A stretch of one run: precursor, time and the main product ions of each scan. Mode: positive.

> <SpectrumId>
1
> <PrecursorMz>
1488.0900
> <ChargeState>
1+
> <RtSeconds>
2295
mass/charge	intensity
704.6342	26
705.5878	32
706.5505	873
720.5967	104
732.6172	70
756.5800	87
758.6167	27
782.6104	999
783.5351	42
784.6791	51
796.6494	142
889.7739	27
965.7220	77
966.7351	23
967.7400	25
1429.1730	51
//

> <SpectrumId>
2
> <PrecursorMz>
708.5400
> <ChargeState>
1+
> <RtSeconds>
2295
mass/charge	intensity
184.0721	999
185.0757	280
186.0764	120
//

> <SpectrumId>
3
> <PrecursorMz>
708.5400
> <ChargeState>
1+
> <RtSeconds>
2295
mass/charge	intensity
184.0222	999
184.9957	322
185.9967	135
652.4205	32
//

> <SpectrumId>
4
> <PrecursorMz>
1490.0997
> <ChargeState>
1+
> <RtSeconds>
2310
mass/charge	intensity
732.5883	859
746.6050	137
758.5988	999
772.6277	142
782.6437	21
783.6761	37
915.7175	46
941.7531	43
1431.1923	58
//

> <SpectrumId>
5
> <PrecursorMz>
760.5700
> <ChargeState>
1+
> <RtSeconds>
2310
mass/charge	intensity
184.0183	999
185.0124	287
186.0175	119
//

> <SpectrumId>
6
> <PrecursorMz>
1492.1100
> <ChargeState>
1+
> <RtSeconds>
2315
mass/charge	intensity
732.5917	550
733.5918	892
734.5862	467
746.6086	73
747.6033	140
748.6954	80
758.6218	507
759.6201	999
760.6223	630
761.7581	23
772.6709	80
773.6832	141
774.6372	81
916.9213	47
942.7292	62
943.6722	58
1433.1366	99
//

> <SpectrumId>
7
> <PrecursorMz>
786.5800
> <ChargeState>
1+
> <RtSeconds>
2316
mass/charge	intensity
184.0525	999
185.0439	270
186.0464	145
186.9901	23
645.5443	192
727.5023	41
743.5201	212
//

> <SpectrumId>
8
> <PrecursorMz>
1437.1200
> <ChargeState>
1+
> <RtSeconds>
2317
mass/charge	intensity
678.5715	31
679.5720	49
703.5117	78
704.6177	176
705.6871	715
719.6893	52
732.5699	999
733.6228	244
734.5682	92
746.6624	125
747.6075	30
758.6255	53
759.6706	46
888.7872	32
915.6483	917
916.7197	192
917.6843	149
1378.0262	37
//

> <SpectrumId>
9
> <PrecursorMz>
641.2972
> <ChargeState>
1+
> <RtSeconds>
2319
mass/charge	intensity
249.2457	28
267.2281	610
339.9701	194
622.6962	21
624.2249	999
624.9620	26
//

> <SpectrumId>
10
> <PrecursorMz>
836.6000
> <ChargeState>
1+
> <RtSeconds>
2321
mass/charge	intensity
184.0239	999
184.9838	208
186.0650	38
651.5740	115
//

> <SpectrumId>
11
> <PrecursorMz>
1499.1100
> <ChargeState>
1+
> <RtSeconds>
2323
mass/charge	intensity
706.7177	67
707.6124	49
716.6981	46
717.6826	41
732.5414	556
733.5978	535
734.5903	29
740.6335	56
741.6790	75
746.6707	112
747.7016	96
758.6279	54
759.6450	56
766.6157	972
767.6116	999
780.7144	129
781.7472	108
782.7605	54
783.6542	25
792.6946	116
793.6151	129
794.7202	20
808.8228	20
915.7405	97
916.6975	64
950.7825	38
965.6995	33
1440.1021	126
//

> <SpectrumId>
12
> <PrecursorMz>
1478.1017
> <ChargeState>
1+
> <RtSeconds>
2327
mass/charge	intensity
719.6401	24
720.5441	731
732.5734	111
734.6149	127
746.5329	103
758.5779	999
760.6393	33
772.6328	121
903.6824	42
941.6506	55
1419.0757	66
//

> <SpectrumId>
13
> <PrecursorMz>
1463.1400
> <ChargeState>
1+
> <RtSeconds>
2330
mass/charge	intensity
704.6340	47
705.6381	631
719.7385	32
758.5940	999
759.6840	69
772.5878	70
888.6877	23
941.6853	910
942.6277	44
943.5249	23
//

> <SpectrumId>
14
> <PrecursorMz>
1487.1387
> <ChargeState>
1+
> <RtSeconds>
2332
mass/charge	intensity
703.6360	68
704.5886	36
705.6115	650
719.6804	42
728.6309	24
729.6642	48
754.6455	22
755.6492	22
758.7079	57
759.7069	28
781.7712	26
782.6075	999
783.5629	51
784.5986	79
796.7168	91
885.7399	26
941.8326	22
965.6687	903
966.6343	49
967.7017	118
1428.0836	32
//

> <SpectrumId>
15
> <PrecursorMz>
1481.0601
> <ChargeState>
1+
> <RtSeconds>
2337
mass/charge	intensity
309.2529	43
720.7181	199
721.7247	936
722.6385	668
723.6014	426
734.6282	162
735.9509	180
736.6351	70
737.5756	94
743.7234	56
747.5802	88
748.6914	90
758.7056	459
759.6746	596
760.6080	999
761.6504	416
762.8293	39
773.5917	164
774.6912	104
775.6332	123
776.8041	70
845.8544	38
882.8076	76
906.6302	172
931.6443	42
943.7885	61
961.7069	40
1422.2339	50
//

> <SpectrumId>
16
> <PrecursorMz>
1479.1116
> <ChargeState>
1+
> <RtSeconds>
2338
mass/charge	intensity
720.5999	602
721.5911	859
722.6058	505
732.7069	102
733.6861	100
734.6611	74
735.5970	133
736.6430	119
746.6165	139
747.5738	118
748.6549	108
758.6077	612
759.6292	999
760.6246	677
761.8273	28
762.7355	32
772.7991	106
773.7083	163
774.7166	100
844.6997	34
904.6580	36
905.6617	50
941.6709	28
942.6768	63
943.7358	59
1421.2311	130
//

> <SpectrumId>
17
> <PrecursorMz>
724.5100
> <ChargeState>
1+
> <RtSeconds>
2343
mass/charge	intensity
267.2161	20
359.2478	169
360.2427	310
361.2551	219
364.2419	711
365.2509	999
366.2513	577
583.4590	60
648.4587	31
668.3798	173
706.5286	339
//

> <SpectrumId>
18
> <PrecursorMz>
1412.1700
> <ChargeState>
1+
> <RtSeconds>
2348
mass/charge	intensity
705.6205	484
706.6119	999
707.6287	528
719.7155	20
720.7062	54
721.7260	25
888.6997	161
889.6843	517
890.6750	468
//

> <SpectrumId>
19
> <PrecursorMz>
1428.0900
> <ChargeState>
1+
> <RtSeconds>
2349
mass/charge	intensity
594.6341	51
636.5976	82
689.8761	61
705.7859	309
706.7300	999
707.6024	559
708.4943	417
719.5331	66
720.6259	289
721.6426	741
722.5848	736
723.6426	433
736.6713	167
738.5093	78
762.7823	63
791.7845	178
792.6902	53
819.5929	69
834.5083	84
847.8501	61
873.5262	119
891.6975	98
903.9034	228
904.8680	363
905.7712	933
906.6750	618
1286.6372	106
1370.7124	97
//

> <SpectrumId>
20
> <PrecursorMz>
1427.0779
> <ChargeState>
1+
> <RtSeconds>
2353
mass/charge	intensity
679.2771	81
692.5087	30
705.5999	64
706.6262	287
707.6818	329
718.6416	24
719.6172	57
720.6644	460
721.6450	650
722.6608	388
735.0771	58
824.8715	23
831.5457	45
903.6997	90
904.7010	999
905.6206	308
906.3574	38
1391.3340	37
//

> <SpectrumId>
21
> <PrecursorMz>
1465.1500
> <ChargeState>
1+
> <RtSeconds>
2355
mass/charge	intensity
705.6109	328
706.6411	609
707.6306	349
720.6400	87
721.6692	49
732.6357	245
733.6144	185
746.6702	37
747.7167	48
758.6020	514
759.6221	999
760.6045	493
761.4069	30
772.6365	55
773.6116	113
774.6798	39
889.7527	23
941.7528	296
942.7006	821
943.6949	650
1406.2968	57
//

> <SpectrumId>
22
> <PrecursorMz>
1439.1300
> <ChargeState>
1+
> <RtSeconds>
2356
mass/charge	intensity
705.7104	324
706.6221	687
707.5887	507
719.7893	28
720.6627	106
721.7457	56
732.5966	619
733.6010	999
734.5989	520
746.7053	24
747.7252	88
748.7306	63
889.7656	33
890.8231	21
915.6254	248
916.6433	834
917.6459	606
918.6914	25
1380.0020	41
//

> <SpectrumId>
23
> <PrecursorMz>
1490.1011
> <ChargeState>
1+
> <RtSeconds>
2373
mass/charge	intensity
705.6466	151
706.6179	203
732.5829	893
733.3262	40
746.6203	133
758.5996	999
759.2915	49
772.6265	145
784.6239	348
785.6284	280
798.7004	36
799.6523	26
915.6274	52
941.6610	53
967.6973	206
968.6930	284
1431.0671	70
//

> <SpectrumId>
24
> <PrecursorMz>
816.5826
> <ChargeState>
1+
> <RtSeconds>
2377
mass/charge	intensity
183.9957	999
506.3877	36
550.3651	194
631.5999	132
675.5475	202
756.5473	20
798.6599	26
//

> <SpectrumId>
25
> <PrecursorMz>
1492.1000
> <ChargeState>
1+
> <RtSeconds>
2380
mass/charge	intensity
706.6166	81
707.5874	104
708.6404	52
732.5976	543
733.5979	899
734.6078	526
746.6105	103
747.6276	170
748.6124	81
758.6115	561
759.6095	999
760.6237	650
772.6245	79
773.6255	137
774.6357	110
784.6340	78
785.6422	184
786.6552	171
787.6244	35
916.6700	55
917.6476	41
941.7203	29
942.7415	59
943.7793	40
968.6863	49
969.7332	85
970.7913	52
1433.1495	103
//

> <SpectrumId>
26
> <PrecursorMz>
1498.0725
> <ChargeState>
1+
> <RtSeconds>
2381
mass/charge	intensity
690.6356	286
704.6434	93
706.6415	367
707.6331	509
708.6116	169
714.4525	224
716.6354	180
720.7410	87
732.6451	501
740.5828	623
746.6372	112
758.6826	748
766.6130	999
780.6663	83
782.6563	238
784.5594	282
790.5558	312
791.6464	720
792.6837	771
793.6572	321
805.6188	84
806.7504	126
808.6750	367
822.6969	94
974.6992	145
975.6885	344
976.7635	159
1439.1971	148
//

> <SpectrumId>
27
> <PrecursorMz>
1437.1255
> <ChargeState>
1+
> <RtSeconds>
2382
mass/charge	intensity
704.6510	47
705.6328	657
706.5419	25
719.6439	42
732.5900	999
733.6013	48
746.6042	88
747.6260	29
888.7509	23
915.6562	971
916.7594	48
1378.0629	33
//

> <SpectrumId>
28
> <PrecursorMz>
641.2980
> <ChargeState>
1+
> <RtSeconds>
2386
mass/charge	intensity
249.2402	47
267.2180	710
339.9644	248
570.5084	27
584.4506	78
585.3951	306
622.5007	35
623.6141	209
624.2841	999
//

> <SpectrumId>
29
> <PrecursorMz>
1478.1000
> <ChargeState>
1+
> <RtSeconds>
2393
mass/charge	intensity
720.5397	851
732.5357	350
734.5913	117
746.5689	408
758.5643	999
759.4869	26
760.5894	60
772.5851	129
903.7230	40
915.5186	22
929.6162	22
941.7155	55
1419.0394	91
//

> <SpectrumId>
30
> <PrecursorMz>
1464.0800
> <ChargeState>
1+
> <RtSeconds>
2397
mass/charge	intensity
705.7070	135
706.6383	533
718.7252	29
720.6292	98
732.6270	999
733.7277	23
746.6504	159
747.7021	22
758.6329	679
759.6514	215
760.6814	20
772.6663	92
773.7074	27
889.8013	28
915.7739	46
930.7791	21
941.7052	153
942.7329	181
1405.2361	51
//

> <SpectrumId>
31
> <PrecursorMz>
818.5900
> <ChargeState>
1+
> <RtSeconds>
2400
mass/charge	intensity
183.9943	999
184.9966	158
185.9732	33
550.3112	53
551.3265	103
552.3493	42
633.6077	108
677.5968	31
747.5919	38
759.5269	51
800.7042	23
//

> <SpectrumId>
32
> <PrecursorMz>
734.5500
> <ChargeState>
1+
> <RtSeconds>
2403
mass/charge	intensity
184.0080	999
185.0195	287
186.0217	111
//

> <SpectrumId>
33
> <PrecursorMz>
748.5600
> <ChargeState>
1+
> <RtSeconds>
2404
mass/charge	intensity
184.0343	787
185.0145	247
186.0115	93
359.2745	256
361.2997	39
364.2549	62
385.3014	24
388.2655	168
390.2783	999
607.5213	40
730.5532	179
//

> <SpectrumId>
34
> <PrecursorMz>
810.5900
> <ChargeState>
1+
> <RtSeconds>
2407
mass/charge	intensity
184.0522	999
185.0366	141
186.0570	34
528.2890	29
//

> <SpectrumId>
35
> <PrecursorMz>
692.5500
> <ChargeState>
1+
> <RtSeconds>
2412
mass/charge	intensity
183.9970	999
184.9908	226
186.0032	102
451.2889	27
452.2836	27
551.5076	25
636.4460	105
692.5594	40
//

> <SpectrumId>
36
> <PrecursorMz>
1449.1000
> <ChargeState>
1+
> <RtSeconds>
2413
mass/charge	intensity
690.5742	781
691.5550	725
703.5983	117
704.5596	90
705.5829	126
716.5450	115
717.6206	107
732.5811	110
733.6432	92
746.6064	157
747.6063	27
758.6120	875
759.5995	999
760.7104	28
772.6074	123
773.6247	139
874.6980	31
915.6466	39
929.7633	154
941.6637	59
942.6633	82
1390.0834	120
//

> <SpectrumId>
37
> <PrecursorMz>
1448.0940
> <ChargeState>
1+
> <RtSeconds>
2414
mass/charge	intensity
690.5613	841
704.6525	119
716.5894	115
732.5621	109
746.6333	32
758.5772	999
759.3463	31
772.6057	135
873.5913	44
941.7684	71
1389.1470	58
//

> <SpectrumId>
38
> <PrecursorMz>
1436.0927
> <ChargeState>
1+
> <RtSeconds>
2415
mass/charge	intensity
690.5756	812
704.5840	131
716.5940	73
720.6416	59
746.5991	999
760.6238	145
873.6104	42
929.6628	79
1377.1873	61
//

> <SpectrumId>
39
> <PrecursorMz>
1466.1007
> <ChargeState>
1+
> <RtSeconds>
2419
mass/charge	intensity
706.5334	34
707.5925	37
719.7286	30
720.5912	928
732.6627	35
733.6219	87
734.6285	184
746.6005	999
747.5975	57
748.6708	25
759.6663	40
760.6052	189
805.7775	23
903.7354	51
929.6497	57
1407.1326	62
//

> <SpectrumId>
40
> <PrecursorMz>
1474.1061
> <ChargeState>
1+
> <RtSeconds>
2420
mass/charge	intensity
690.5892	692
691.5866	41
692.6660	20
704.6151	112
716.6403	243
730.6363	38
742.6956	24
746.7398	23
758.7130	290
772.5701	22
782.7358	24
783.8394	49
784.6636	999
798.5999	153
873.6809	36
967.8179	71
1415.1863	79
//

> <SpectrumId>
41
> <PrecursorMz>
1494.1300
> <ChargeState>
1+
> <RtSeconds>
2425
mass/charge	intensity
721.6053	23
746.6221	534
747.6091	999
748.6078	578
760.6178	91
761.6311	153
762.6424	85
772.7195	20
773.6573	29
774.6074	21
929.6643	23
930.6904	59
931.6709	48
1435.2023	64
//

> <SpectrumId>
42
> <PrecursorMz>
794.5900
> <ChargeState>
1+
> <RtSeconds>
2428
mass/charge	intensity
184.0344	999
185.0043	220
186.0246	48
611.5361	32
652.5737	32
653.5822	266
735.5407	141
//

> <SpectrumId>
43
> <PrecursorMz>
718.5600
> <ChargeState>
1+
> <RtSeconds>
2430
mass/charge	intensity
184.0109	999
184.9947	108
186.0169	30
577.5497	146
//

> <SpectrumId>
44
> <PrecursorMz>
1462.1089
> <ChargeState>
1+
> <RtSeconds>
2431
mass/charge	intensity
690.6503	239
703.7360	22
704.6804	59
716.5822	999
717.6506	21
730.6838	134
742.6870	27
746.6157	996
758.5717	42
760.6202	112
772.6091	318
786.7394	47
873.6915	24
899.7188	55
929.7484	92
941.7129	24
942.7067	23
1403.1783	88
//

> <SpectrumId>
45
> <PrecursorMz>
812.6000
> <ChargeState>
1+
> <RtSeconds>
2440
mass/charge	intensity
184.0116	999
185.0062	199
185.9922	57
627.5558	145
671.5394	25
753.5054	111
//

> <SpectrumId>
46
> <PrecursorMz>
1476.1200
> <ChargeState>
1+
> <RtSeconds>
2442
mass/charge	intensity
690.5798	80
691.5679	138
692.5661	999
693.6615	28
704.6178	40
706.6152	102
716.5883	64
717.6714	117
718.5919	246
730.6227	60
732.7368	24
746.6398	32
758.5613	144
759.6573	159
760.6746	99
772.5899	52
773.6782	40
774.7300	20
783.7732	25
784.6078	756
785.5909	216
786.6758	122
798.6045	168
875.6783	38
941.7250	35
967.7174	111
1417.1906	113
//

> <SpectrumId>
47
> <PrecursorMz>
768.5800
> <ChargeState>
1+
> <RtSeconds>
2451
mass/charge	intensity
184.0176	999
184.9894	205
186.0070	64
526.3445	29
527.3459	64
528.3531	48
585.5297	105
625.5623	37
626.5704	59
627.5588	462
709.5137	554
//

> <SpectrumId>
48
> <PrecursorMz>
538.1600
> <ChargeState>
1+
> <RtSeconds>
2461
mass/charge	intensity
281.0168	84
282.0135	53
283.0132	112
504.1464	45
505.1001	369
520.0568	172
521.1313	999
//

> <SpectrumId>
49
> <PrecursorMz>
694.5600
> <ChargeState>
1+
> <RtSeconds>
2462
mass/charge	intensity
184.0207	999
184.9985	334
186.0113	144
637.4467	29
638.4395	199
//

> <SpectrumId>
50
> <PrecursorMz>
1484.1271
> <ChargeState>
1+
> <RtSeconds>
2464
mass/charge	intensity
691.6739	24
692.5819	777
693.6329	28
706.5831	89
716.5941	107
717.5893	178
718.6014	759
730.7643	30
731.6825	27
732.6229	91
766.6060	578
767.6420	243
768.5990	132
780.6556	103
781.7225	35
782.7000	22
791.6299	23
792.6298	999
793.6584	65
794.6250	25
806.6509	156
875.6731	57
901.7321	41
949.6321	66
975.7987	81
1425.1216	108
//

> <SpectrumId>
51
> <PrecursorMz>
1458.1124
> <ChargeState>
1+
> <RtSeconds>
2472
mass/charge	intensity
690.6422	21
691.7477	23
692.5944	999
706.6986	116
716.6894	22
742.7802	27
766.5953	812
767.5656	49
768.6751	36
780.6333	161
875.7611	42
949.7766	100
1399.1671	53
//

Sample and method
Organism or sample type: Homo sapiens
Mass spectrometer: LTQ Orbitrap Velos
Preparation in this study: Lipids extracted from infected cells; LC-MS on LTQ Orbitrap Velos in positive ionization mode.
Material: cells
Treatment: icSARS-CoV delta ORF6 mutant infection
Dose: MOI 5
Strain: 2B4
Method: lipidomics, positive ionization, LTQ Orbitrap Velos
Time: 0 h post-infection
Dataset: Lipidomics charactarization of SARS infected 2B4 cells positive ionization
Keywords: proteomics
